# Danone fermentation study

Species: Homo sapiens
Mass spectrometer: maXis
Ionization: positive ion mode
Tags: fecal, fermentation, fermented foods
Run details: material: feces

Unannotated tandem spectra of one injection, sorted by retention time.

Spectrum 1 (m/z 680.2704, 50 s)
365.136 ... 100
337.104 ... 42
366.141 ... 27
338.109 ... 17
366.035 ... 7
367.131 ... 4
365.082 ... 3
306.108 ... 3
495.145 ... 3
581.027 ... 3

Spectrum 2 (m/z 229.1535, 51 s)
229.155 ... 100
86.095 ... 75
116.070 ... 44
149.061 ... 29
117.074 ... 11
86.079 ... 11
105.032 ... 8
189.063 ... 8
212.095 ... 8
211.104 ... 7

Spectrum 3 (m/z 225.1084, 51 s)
126.054 ... 100
105.033 ... 53
198.057 ... 44
166.081 ... 43
129.102 ... 40
132.095 ... 40
140.087 ... 39
172.949 ... 36
183.042 ... 36
113.968 ... 35

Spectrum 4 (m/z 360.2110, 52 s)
163.075 ... 100
105.034 ... 23
164.077 ... 11
213.158 ... 7
86.096 ... 5
123.041 ... 4
148.067 ... 4
183.105 ... 4
227.177 ... 4
206.115 ... 3

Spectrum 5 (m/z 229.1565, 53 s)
229.156 ... 100
86.096 ... 77
116.069 ... 76
149.059 ... 27
211.095 ... 11
210.019 ... 7
132.101 ... 7
185.163 ... 7
150.065 ... 5
163.964 ... 5

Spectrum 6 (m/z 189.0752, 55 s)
146.060 ... 100
144.082 ... 45
143.074 ... 23
118.066 ... 22
189.072 ... 18
141.957 ... 11
142.067 ... 11
117.059 ... 11
115.056 ... 10
170.060 ... 9

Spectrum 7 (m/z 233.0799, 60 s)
233.078 ... 100
87.100 ... 10
163.043 ... 8
215.024 ... 8
197.011 ... 7
231.172 ... 6
86.097 ... 6
144.103 ... 6
118.085 ... 6
190.097 ... 6

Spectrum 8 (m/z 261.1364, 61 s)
171.084 ... 100
86.096 ... 95
132.100 ... 78
151.114 ... 59
216.034 ... 59
136.076 ... 58
123.079 ... 53
190.076 ... 53
84.041 ... 51
128.052 ... 51

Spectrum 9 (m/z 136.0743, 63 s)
136.072 ... 100
126.031 ... 10
109.046 ... 7
79.053 ... 6
109.066 ... 6

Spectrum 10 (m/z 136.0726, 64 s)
136.074 ... 100
113.978 ... 11
109.066 ... 6

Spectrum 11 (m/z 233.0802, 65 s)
233.077 ... 100
105.033 ... 17
190.035 ... 10
179.100 ... 9
231.164 ... 9
96.095 ... 9
200.057 ... 8
209.063 ... 8
218.060 ... 7
98.074 ... 7

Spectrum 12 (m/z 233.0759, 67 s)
105.035 ... 100
173.134 ... 67
209.065 ... 63
197.120 ... 51
203.079 ... 51
155.033 ... 48
202.013 ... 48
180.924 ... 46
203.056 ... 46
227.956 ... 46

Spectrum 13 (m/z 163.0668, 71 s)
105.031 ... 100
128.075 ... 48
155.001 ... 38
84.962 ... 30
127.074 ... 29
77.037 ... 27
145.016 ... 27
146.019 ... 27
139.976 ... 25

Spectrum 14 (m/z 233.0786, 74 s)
233.076 ... 100
197.015 ... 19
113.061 ... 14
215.031 ... 11
105.034 ... 10
127.079 ... 8
172.948 ... 8
209.067 ... 7
183.026 ... 7
97.067 ... 6

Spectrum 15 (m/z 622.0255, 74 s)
622.031 ... 100
540.010 ... 18
408.123 ... 17
331.952 ... 15
477.997 ... 13
479.044 ... 13
514.188 ... 12
245.228 ... 11
619.205 ... 11
336.087 ... 10

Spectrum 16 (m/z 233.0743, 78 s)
215.026 ... 100
194.775 ... 52
99.075 ... 45
214.150 ... 41
201.076 ... 39
185.115 ... 34
187.088 ... 31
93.071 ... 30
160.984 ... 30
209.062 ... 30

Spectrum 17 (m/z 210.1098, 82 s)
149.059 ... 100
210.111 ... 24
96.045 ... 15
161.050 ... 10
141.100 ... 8
185.027 ... 8
196.069 ... 7
105.032 ... 7
112.007 ... 6
193.138 ... 6

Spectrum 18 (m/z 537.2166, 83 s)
337.104 ... 100
338.111 ... 16
225.114 ... 13
223.099 ... 6
365.134 ... 6
481.933 ... 4
337.166 ... 4
153.090 ... 4
319.031 ... 4
340.136 ... 4

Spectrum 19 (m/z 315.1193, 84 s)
149.060 ... 100
105.034 ... 12
150.065 ... 11

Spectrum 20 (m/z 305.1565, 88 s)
305.157 ... 100
171.050 ... 8
145.099 ... 6
159.033 ... 6
281.029 ... 6
87.099 ... 5
101.057 ... 5
134.054 ... 5
144.067 ... 5
283.030 ... 5

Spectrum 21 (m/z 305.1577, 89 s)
305.154 ... 100
242.247 ... 7
215.145 ... 7
285.072 ... 7
158.114 ... 7
181.049 ... 7
303.119 ... 7
303.223 ... 7
216.110 ... 6
99.046 ... 6

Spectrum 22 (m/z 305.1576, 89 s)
305.156 ... 100
137.059 ... 12
84.081 ... 10
240.012 ... 8
184.047 ... 8
113.059 ... 8
301.069 ... 7
177.025 ... 6
127.008 ... 6
179.005 ... 6

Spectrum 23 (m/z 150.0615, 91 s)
105.033 ... 100
150.063 ... 49
132.002 ... 11
138.170 ... 9
91.011 ... 9
80.992 ... 7
144.981 ... 7
146.033 ... 6
134.121 ... 5
136.049 ... 5

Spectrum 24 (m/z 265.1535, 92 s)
120.079 ... 100
265.153 ... 28
219.150 ... 11
165.062 ... 10
139.073 ... 7
197.013 ... 7
94.032 ... 6
132.073 ... 5
216.980 ... 5
231.147 ... 5

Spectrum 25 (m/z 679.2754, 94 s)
365.136 ... 100
337.105 ... 55
366.138 ... 17
338.107 ... 9
365.058 ... 3
129.106 ... 3
276.128 ... 3
339.110 ... 2
256.176 ... 2
435.116 ... 2

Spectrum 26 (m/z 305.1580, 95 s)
305.155 ... 100
137.061 ... 24
189.077 ... 7
188.081 ... 6
83.057 ... 6
120.087 ... 5
164.124 ... 5
286.133 ... 5
136.077 ... 5
205.104 ... 5

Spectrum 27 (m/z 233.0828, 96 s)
233.079 ... 100
105.035 ... 10
132.099 ... 7
209.069 ... 5
165.090 ... 5
126.093 ... 4
158.061 ... 4
175.072 ... 4
216.085 ... 4
190.103 ... 4

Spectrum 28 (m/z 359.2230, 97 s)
163.076 ... 100
105.034 ... 24
181.051 ... 21
86.095 ... 11
165.085 ... 10
118.087 ... 9
242.144 ... 9
116.072 ... 8
228.173 ... 8
149.060 ... 7

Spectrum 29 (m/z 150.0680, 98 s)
105.032 ... 100
106.038 ... 16
77.039 ... 9
93.066 ... 6
95.048 ... 4

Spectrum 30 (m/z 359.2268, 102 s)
163.075 ... 100
181.052 ... 24
215.141 ... 14
105.036 ... 13
217.040 ... 11
116.074 ... 11
357.087 ... 11
86.095 ... 9
196.987 ... 8
129.068 ... 8

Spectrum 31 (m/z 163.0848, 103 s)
105.033 ... 100
153.035 ... 17
111.042 ... 15
135.013 ... 15
117.053 ... 14
135.104 ... 14
151.057 ... 13
139.032 ... 12
117.080 ... 11

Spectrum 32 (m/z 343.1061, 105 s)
163.075 ... 100
105.034 ... 18
181.050 ... 11
164.078 ... 10
86.096 ... 9
343.104 ... 8
183.066 ... 6
182.042 ... 5
157.059 ... 4
184.071 ... 4

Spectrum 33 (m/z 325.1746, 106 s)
325.177 ... 100
207.113 ... 70
323.105 ... 13
239.055 ... 10
163.116 ... 8
210.049 ... 8
254.069 ... 8
287.110 ... 8
147.118 ... 8
321.006 ... 7

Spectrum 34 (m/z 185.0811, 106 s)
185.081 ... 100
126.090 ... 22
153.054 ... 19
161.973 ... 19
170.059 ... 19
125.060 ... 17
154.061 ... 16
155.035 ... 16
117.980 ... 14
155.064 ... 14

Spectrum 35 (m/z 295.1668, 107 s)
136.074 ... 100
295.163 ... 63
119.049 ... 19
137.079 ... 12
261.033 ... 12
273.071 ... 11
252.118 ... 10
154.086 ... 9
122.066 ... 8
215.018 ... 8

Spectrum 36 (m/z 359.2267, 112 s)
163.075 ... 100
181.045 ... 28
341.222 ... 19
243.136 ... 16
132.101 ... 10
86.095 ... 10
105.034 ... 10
183.111 ... 10
359.232 ... 9
263.108 ... 8

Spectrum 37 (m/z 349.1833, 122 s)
349.185 ... 100
185.078 ... 13
331.128 ... 5
173.134 ... 5
332.137 ... 4
182.075 ... 3
220.113 ... 3
86.098 ... 3
347.205 ... 3
170.059 ... 3

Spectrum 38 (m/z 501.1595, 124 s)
501.159 ... 100
499.199 ... 11
499.262 ... 9
281.104 ... 7
197.131 ... 7
86.097 ... 7
499.235 ... 6
158.097 ... 6
155.087 ... 5
96.070 ... 5

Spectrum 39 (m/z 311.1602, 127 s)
311.160 ... 100
309.182 ... 11
211.108 ... 6
309.132 ... 3
293.146 ... 3
193.103 ... 3
149.058 ... 3
86.095 ... 3
150.084 ... 2
304.161 ... 2

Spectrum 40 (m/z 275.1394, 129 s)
275.139 ... 100
189.069 ... 10
184.034 ... 9
103.009 ... 8
160.065 ... 8
176.034 ... 8
197.116 ... 8
201.129 ... 7
112.921 ... 7
143.127 ... 7

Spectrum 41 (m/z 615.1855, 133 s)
337.106 ... 100
338.108 ... 23
301.076 ... 15
613.329 ... 6
136.076 ... 4
261.065 ... 3
437.767 ... 3
193.097 ... 3
201.119 ... 3
166.068 ... 3

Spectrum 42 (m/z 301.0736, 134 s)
86.094 ... 100
84.083 ... 94
267.121 ... 91
125.066 ... 87
299.160 ... 76
185.105 ... 74
217.118 ... 64
210.113 ... 62
214.104 ... 62
178.133 ... 60

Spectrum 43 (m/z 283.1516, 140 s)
283.152 ... 100
281.136 ... 14
265.143 ... 14
266.145 ... 5
265.112 ... 5
274.124 ... 5
86.096 ... 5
205.124 ... 4
281.182 ... 4
261.063 ... 3

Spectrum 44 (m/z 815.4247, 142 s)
815.433 ... 100
328.156 ... 15
498.264 ... 14
217.125 ... 14
257.128 ... 13
354.185 ... 11
672.298 ... 9
754.411 ... 9
186.088 ... 8
283.139 ... 8

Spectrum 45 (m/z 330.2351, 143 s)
149.060 ... 100
199.142 ... 14
86.098 ... 13
231.169 ... 12
213.160 ... 11
171.149 ... 8
84.080 ... 6
185.164 ... 6
173.131 ... 5
136.080 ... 5

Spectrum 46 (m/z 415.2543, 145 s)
133.086 ... 100
415.252 ... 76
89.060 ... 70
177.115 ... 36
202.105 ... 35
86.094 ... 28
215.139 ... 17
129.105 ... 17
145.046 ... 17
327.204 ... 15

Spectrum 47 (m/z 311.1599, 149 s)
311.160 ... 100
293.147 ... 13
141.066 ... 10
309.133 ... 7
309.184 ... 3
149.057 ... 3
288.031 ... 3
220.091 ... 3
124.041 ... 3
213.095 ... 3

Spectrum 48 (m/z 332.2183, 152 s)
149.061 ... 100
173.129 ... 71
201.123 ... 32
86.094 ... 18
330.201 ... 16
245.191 ... 9
150.061 ... 7
202.129 ... 7
105.032 ... 6
132.103 ... 5

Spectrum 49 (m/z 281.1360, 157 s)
281.135 ... 100
259.108 ... 7
271.123 ... 7
160.095 ... 7
101.057 ... 6
240.151 ... 6
139.039 ... 6
262.125 ... 6
218.124 ... 6
86.099 ... 5

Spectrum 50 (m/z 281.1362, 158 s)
281.137 ... 100
139.034 ... 8
265.140 ... 7
81.070 ... 6
185.094 ... 5
86.101 ... 4
165.091 ... 4
184.984 ... 4
129.099 ... 4
166.024 ... 4

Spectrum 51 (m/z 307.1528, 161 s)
307.151 ... 100
86.097 ... 12
289.143 ... 12
167.069 ... 11
150.059 ... 10
305.198 ... 10
145.105 ... 10
251.153 ... 10
94.058 ... 9
120.080 ... 9

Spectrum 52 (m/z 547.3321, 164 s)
547.332 ... 100
337.103 ... 41
133.086 ... 37
177.111 ... 32
89.059 ... 26
249.108 ... 10
221.139 ... 9
87.045 ... 8
233.077 ... 8
371.225 ... 7

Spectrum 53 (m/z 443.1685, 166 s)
443.167 ... 100
441.216 ... 70
225.090 ... 26
213.160 ... 13
207.080 ... 12
86.096 ... 12
157.105 ... 11
229.155 ... 10
311.097 ... 8
441.124 ... 7

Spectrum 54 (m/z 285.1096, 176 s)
225.090 ... 100
267.101 ... 95
181.065 ... 30
210.067 ... 29
182.076 ... 28
251.127 ... 22
269.140 ... 21
179.087 ... 19
131.050 ... 16
145.067 ... 15

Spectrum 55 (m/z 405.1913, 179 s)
167.070 ... 100
163.076 ... 29
193.085 ... 22
387.182 ... 21
405.194 ... 19
355.159 ... 16
168.075 ... 13
153.053 ... 10
120.080 ... 10
181.088 ... 9

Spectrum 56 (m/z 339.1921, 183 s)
337.105 ... 100
182.081 ... 85
164.071 ... 48
136.075 ... 16
339.190 ... 6
183.085 ... 6
126.090 ... 5
307.168 ... 4
289.158 ... 3
337.161 ... 3

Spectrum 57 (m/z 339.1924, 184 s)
337.105 ... 100
182.082 ... 63
164.072 ... 46
136.075 ... 17
126.089 ... 7
165.073 ... 6
183.085 ... 6
337.169 ... 3
181.123 ... 3
330.204 ... 2

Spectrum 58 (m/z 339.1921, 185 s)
337.106 ... 100
182.082 ... 64
164.071 ... 43
136.074 ... 14
183.088 ... 9
137.079 ... 5
165.072 ... 5
126.089 ... 3
122.060 ... 2
337.172 ... 2

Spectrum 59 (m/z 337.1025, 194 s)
337.105 ... 100
257.130 ... 10
335.185 ... 7
303.136 ... 6
304.141 ... 4
258.133 ... 2
229.132 ... 2
126.092 ... 2
214.108 ... 1
275.141 ... 1

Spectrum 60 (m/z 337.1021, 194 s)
337.105 ... 100
257.129 ... 25
303.134 ... 21
335.183 ... 5
304.138 ... 5
229.135 ... 5
258.129 ... 4
189.106 ... 3
319.166 ... 2
221.078 ... 2
